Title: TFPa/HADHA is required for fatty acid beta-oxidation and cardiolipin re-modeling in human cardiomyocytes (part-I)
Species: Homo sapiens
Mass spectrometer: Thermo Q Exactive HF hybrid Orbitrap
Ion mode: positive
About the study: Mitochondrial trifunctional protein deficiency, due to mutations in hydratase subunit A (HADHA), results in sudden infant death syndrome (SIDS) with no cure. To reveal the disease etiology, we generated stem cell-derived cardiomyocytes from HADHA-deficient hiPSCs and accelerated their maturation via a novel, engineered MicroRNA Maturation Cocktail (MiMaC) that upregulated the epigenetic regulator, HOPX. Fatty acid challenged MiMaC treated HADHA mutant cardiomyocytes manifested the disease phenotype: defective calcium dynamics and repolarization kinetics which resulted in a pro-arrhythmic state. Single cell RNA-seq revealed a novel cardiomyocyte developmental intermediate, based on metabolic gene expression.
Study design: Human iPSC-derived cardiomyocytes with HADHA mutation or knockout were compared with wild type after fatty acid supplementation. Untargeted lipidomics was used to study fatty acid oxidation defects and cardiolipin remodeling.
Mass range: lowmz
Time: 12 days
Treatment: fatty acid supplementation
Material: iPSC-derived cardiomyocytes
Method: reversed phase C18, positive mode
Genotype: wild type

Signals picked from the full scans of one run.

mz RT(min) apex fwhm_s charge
214.953 12.12 2.6e5 5 -
934.952 12.13 4.6e5 3 1
948.927 12.13 3.2e5 2 1
125.107 12.13 6.1e5 37 -
142.996 12.14 2.0e5 4 -
214.034 12.15 1.9e5 4 -
1044.987 12.15 1.9e5 2 -
151.027 12.16 3.9e5 34 -
1094.983 12.16 3.8e5 4 1
279.182 12.16 2.6e5 3 -
214.146 12.16 2.3e5 6 -
878.890 12.17 1.2e6 3 1
214.105 12.17 4.7e5 6 -
130.161 12.17 1.0e6 2 -
315.210 12.18 2.5e5 12 -
121.028 12.18 6.2e5 56 -
886.837 12.18 2.9e5 2 1
213.160 12.20 3.9e5 2 -
962.984 12.20 2.9e5 2 1
232.120 12.21 1.1e6 60 -
371.316 12.21 2.6e5 10 -
214.031 12.21 2.4e5 13 -
214.145 12.21 2.3e5 3 -
214.102 12.22 1.1e6 33 -
906.922 12.22 8.8e5 3 1
210.313 12.23 2.2e5 3 -
214.953 12.23 2.5e5 4 -
135.084 12.24 6.7e5 8 -
149.017 12.24 4.2e5 6 -
213.162 12.24 3.1e5 3 -
200.192 12.24 1.8e5 4 -
920.937 12.26 1.7e6 3 1
125.107 12.26 6.9e5 4 -
190.050 12.26 2.4e5 3 -
991.014 12.26 2.0e5 2 -
195.186 12.26 1.9e5 5 -
214.149 12.26 2.0e5 12 -
130.153 12.27 3.4e5 2 -
279.182 12.27 2.3e5 5 -
210.314 12.27 2.0e5 9 -
